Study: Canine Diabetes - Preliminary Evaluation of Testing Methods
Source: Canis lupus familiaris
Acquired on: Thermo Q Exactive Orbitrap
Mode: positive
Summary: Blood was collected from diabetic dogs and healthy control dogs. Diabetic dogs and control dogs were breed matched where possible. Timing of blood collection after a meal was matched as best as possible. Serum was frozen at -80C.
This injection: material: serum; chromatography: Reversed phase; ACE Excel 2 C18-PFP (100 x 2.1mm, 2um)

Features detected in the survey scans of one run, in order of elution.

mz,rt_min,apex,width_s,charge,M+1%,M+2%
498.8547,11.97,1.9e5,10,-,-,-
89.0080,11.97,2.7e5,1,-,-,-
646.4543,11.97,1.9e5,10,-,-,-
89.5066,11.98,9.8e5,3,-,-,-
762.5559,11.98,2.3e5,9,-,-,-
89.0081,12.00,3.3e5,2,-,-,-
507.8698,12.00,2.6e5,10,-,-,-
624.9432,12.00,1.7e5,10,2,46,-
624.4417,12.01,2.4e5,10,1,32,-
89.5066,12.03,9.5e5,1,-,-,-
102.0066,12.03,1.9e5,17,-,-,-
89.0081,12.04,3.0e5,1,-,-,-
602.9298,12.04,2.0e5,10,2,43,-
602.4281,12.05,3.0e5,9,1,28,-
485.3550,12.05,6.2e5,9,2,49,-
528.4097,12.05,2.8e5,7,1,25,-
476.8418,12.05,2.3e5,10,2,54,-
718.5299,12.06,2.4e5,9,-,-,-
296.2551,12.06,2.3e5,2,1,16,-
89.0081,12.06,3.1e5,2,-,-,-
185.1532,12.08,2.8e5,4,1,12,-
89.0081,12.10,3.4e5,3,-,-,-
580.4156,12.11,3.7e5,10,1,23,-
277.1792,12.11,8.8e5,2,1,18,-
230.2473,12.11,6.5e5,2,1,15,-
262.1431,12.11,3.6e5,2,1,15,-
463.8437,12.11,2.9e5,10,1,13,-
463.3419,12.13,6.7e5,9,1,14,-
454.8287,12.13,2.1e5,9,1,22,-
580.9168,12.13,2.1e5,10,-,-,-
558.4021,12.13,4.3e5,10,1,24,-
544.3389,12.13,1.9e5,8,-,-,-
89.0081,12.15,3.5e5,3,-,-,-
89.5066,12.16,1.0e6,8,-,-,-
216.0957,12.16,2.6e5,2,-,-,-
443.8065,12.16,1.7e5,9,1,19,-
549.8888,12.16,1.7e5,9,2,66,-
674.5041,12.17,2.7e5,9,1,18,-
675.4664,12.17,1.7e5,8,-,-,-
89.0081,12.18,3.2e5,1,-,-,-
653.4622,12.18,2.3e5,10,1,27,-
432.8154,12.18,2.1e5,9,-,-,-
441.3287,12.18,5.1e5,10,2,45,-
171.1376,12.18,6.0e5,3,1,11,-
558.9039,12.18,2.7e5,9,-,-,-
209.1531,12.18,2.6e5,3,1,18,-
186.2212,12.19,2.6e5,2,1,13,-
70.0125,12.19,3.4e5,3,-,-,-
227.2000,12.19,1.7e5,2,-,-,-
536.8907,12.20,2.9e5,10,1,10,-
82.0221,12.21,3.5e5,8,-,-,-
89.0081,12.21,3.3e5,2,-,-,-
102.0609,12.22,1.8e5,22,-,-,-
89.5066,12.22,1.1e6,3,-,-,-
527.8756,12.22,2.0e5,10,-,-,-
99.0138,12.22,1.7e5,14,-,-,-
536.3896,12.23,4.3e5,11,-,-,-
484.3834,12.23,1.9e5,7,-,-,-
631.4453,12.24,2.4e5,9,2,74,-
514.3762,12.26,5.1e5,9,1,22,-
89.0081,12.26,3.2e5,3,-,-,-
630.4774,12.26,2.3e5,8,-,-,-
820.5977,12.26,1.7e5,9,-,-,-
419.3155,12.26,3.3e5,9,2,46,-
376.2009,12.27,1.8e5,4,1,23,-
70.0125,12.27,3.5e5,17,-,-,-
89.0081,12.29,3.4e5,2,-,-,-
540.4096,12.29,2.8e5,5,1,29,-
505.8627,12.29,2.2e5,10,-,-,-
89.5066,12.31,1.1e6,5,-,-,-
89.0081,12.31,3.3e5,1,-,-,-
609.4361,12.31,3.5e5,10,2,66,-
514.8776,12.31,2.9e5,10,-,-,-
82.0221,12.32,3.1e5,31,-,-,-
99.0138,12.33,1.8e5,7,-,-,-
391.3048,12.33,1.7e5,2,1,32,-
413.2860,12.33,1.8e5,2,1,25,-
89.5066,12.34,1.0e6,1,-,-,-
492.3631,12.34,5.0e5,10,2,61,-
483.8494,12.34,2.2e5,9,2,54,-
776.5719,12.34,1.9e5,9,-,-,-
502.2918,12.34,1.8e5,4,1,27,-
129.1272,12.35,6.7e5,2,1,9,-
183.1740,12.35,1.8e5,7,1,16,-
111.1164,12.35,1.7e5,3,-,-,-
89.0081,12.36,3.6e5,5,-,-,-
327.0070,12.36,2.6e5,3,1,11,87
185.1531,12.36,1.7e5,6,-,-,-
89.5066,12.36,1.0e6,2,-,-,-
587.4217,12.38,3.4e5,9,2,67,-
89.5066,12.38,1.0e6,2,-,-,-
261.1842,12.38,2.1e5,2,1,18,-
468.3074,12.38,1.8e5,3,1,25,-
682.4835,12.39,1.8e5,10,1,35,-
586.4513,12.40,1.8e5,8,-,-,-
354.2840,12.40,8.7e5,3,1,20,4
177.0542,12.40,6.7e5,3,1,10,-
223.0959,12.40,6.2e5,3,1,13,-
89.0081,12.42,3.3e5,2,-,-,-
380.2549,12.42,3.9e5,2,1,23,-
470.3497,12.42,4.6e5,10,-,-,-
565.4098,12.42,4.0e5,10,-,-,-
272.2576,12.43,1.8e5,3,1,21,-
470.8513,12.44,2.6e5,10,2,33,-
565.9114,12.44,2.5e5,9,-,-,-
191.1425,12.45,9.3e5,2,1,14,-
89.5066,12.45,1.2e6,5,-,-,-
732.5458,12.46,1.9e5,10,1,31,-
461.8363,12.46,1.9e5,9,-,-,-
99.0138,12.46,1.6e5,5,-,-,-
660.4702,12.47,1.9e5,10,-,-,-
89.0081,12.48,3.7e5,4,-,-,-
638.9585,12.48,1.7e5,9,-,-,-
89.0081,12.49,3.7e5,3,-,-,-
543.3962,12.51,4.1e5,11,2,61,-
448.3365,12.51,3.7e5,10,2,53,-
638.4573,12.51,2.5e5,10,1,32,-
84.0637,12.52,4.7e5,59,-,-,-
422.3193,12.52,4.1e5,3,1,15,-
408.3037,12.52,2.3e5,3,-,-,-
228.1195,12.53,6.6e5,2,2,27,-
257.6190,12.53,2.8e5,2,2,34,-
768.5370,12.53,2.9e5,2,1,52,-
773.4925,12.53,2.6e5,2,1,52,-
89.5066,12.54,1.1e6,3,-,-,-
89.0081,12.54,3.9e5,3,-,-,-
534.8835,12.54,1.8e5,9,-,-,-
407.3005,12.54,9.2e5,3,-,-,-
542.3230,12.55,1.1e6,2,1,31,-
104.1068,12.55,3.9e5,3,-,-,-
290.6383,12.56,2.4e5,3,2,37,-
256.2263,12.56,3.5e5,14,-,-,-
274.1437,12.56,1.7e5,2,-,-,-
111.1165,12.57,4.0e5,3,1,11,-
199.1688,12.57,7.1e5,3,1,13,-
209.1531,12.57,7.0e5,3,1,14,-
278.2083,12.57,3.3e5,14,-,-,-
217.1792,12.57,1.8e5,3,-,-,-
616.9454,12.57,1.7e5,9,2,45,-
193.1219,12.57,1.7e5,3,-,-,-
89.5066,12.58,1.1e6,2,-,-,-
512.8705,12.58,1.9e5,8,-,-,-
521.3835,12.59,4.4e5,7,2,58,-
616.4438,12.59,2.7e5,9,1,29,-
179.1062,12.61,1.2e6,3,1,13,-
110.9892,12.61,1.7e5,14,-,-,-
89.0081,12.61,3.8e5,2,-,-,-
500.2763,12.61,3.1e5,2,1,30,-
211.1323,12.62,2.5e5,2,1,13,-
89.5066,12.63,1.3e6,2,-,-,-
70.0125,12.63,2.8e5,6,-,-,-
209.1167,12.63,5.7e5,2,1,11,-
219.1122,12.63,2.5e5,2,1,14,-
495.3262,12.63,2.1e5,6,-,-,-
426.3233,12.63,2.1e5,8,-,-,-
89.0081,12.64,4.4e5,2,-,-,-
518.3231,12.65,1.2e6,3,1,30,7
278.6384,12.66,3.0e5,2,2,27,-
104.1068,12.67,9.3e5,4,1,7,-
564.3048,12.67,6.3e5,2,1,35,7
298.6246,12.67,3.4e5,3,2,31,-
290.2083,12.67,2.8e5,3,1,25,-
290.6382,12.68,1.2e6,3,2,37,-
299.6247,12.68,7.3e5,3,2,36,-
499.3706,12.68,3.7e5,9,1,20,-
300.6223,12.68,3.0e5,2,2,34,-
594.4315,12.68,2.9e5,9,-,-,-
268.2263,12.68,2.8e5,2,1,21,-
490.8572,12.68,1.7e5,8,1,29,-
494.3231,12.69,7.0e5,6,-,-,-
180.1015,12.69,2.4e5,2,-,-,-
499.8721,12.69,2.0e5,10,-,-,-
89.5066,12.69,1.2e6,3,-,-,-
209.1166,12.69,2.9e5,2,1,20,-
512.3335,12.71,2.9e5,3,1,27,-
99.0138,12.72,1.8e5,11,-,-,-
89.5066,12.72,1.2e6,4,-,-,-
89.0081,12.73,4.4e5,4,-,-,-
572.4173,12.74,2.6e5,10,-,-,-
111.0510,12.76,1.8e5,14,-,-,-
437.1924,12.76,4.4e5,2,1,27,-
208.0983,12.77,8.5e5,2,2,25,-
197.1531,12.77,1.9e5,3,-,-,-
415.2112,12.77,1.8e5,2,1,31,-
281.2467,12.77,2.1e5,2,1,22,-
299.2572,12.78,2.5e5,2,1,23,-
477.8593,12.78,2.0e5,7,2,32,-
197.5364,12.78,1.7e5,2,-,-,-
89.5066,12.79,1.1e6,2,-,-,-
496.3292,12.79,3.3e5,6,-,-,-
104.1068,12.79,6.9e5,6,1,5,-
266.6383,12.80,8.5e5,6,2,27,-
516.3052,12.80,5.9e5,5,1,28,-
275.6248,12.80,4.8e5,6,2,37,-
274.6246,12.80,3.3e5,6,-,-,-
477.3576,12.80,3.0e5,9,-,-,-
276.6224,12.81,2.2e5,6,-,-,-
550.4052,12.81,2.4e5,9,2,64,-
181.9879,12.81,3.2e5,69,-,-,-
192.1035,12.82,6.6e5,2,2,24,-
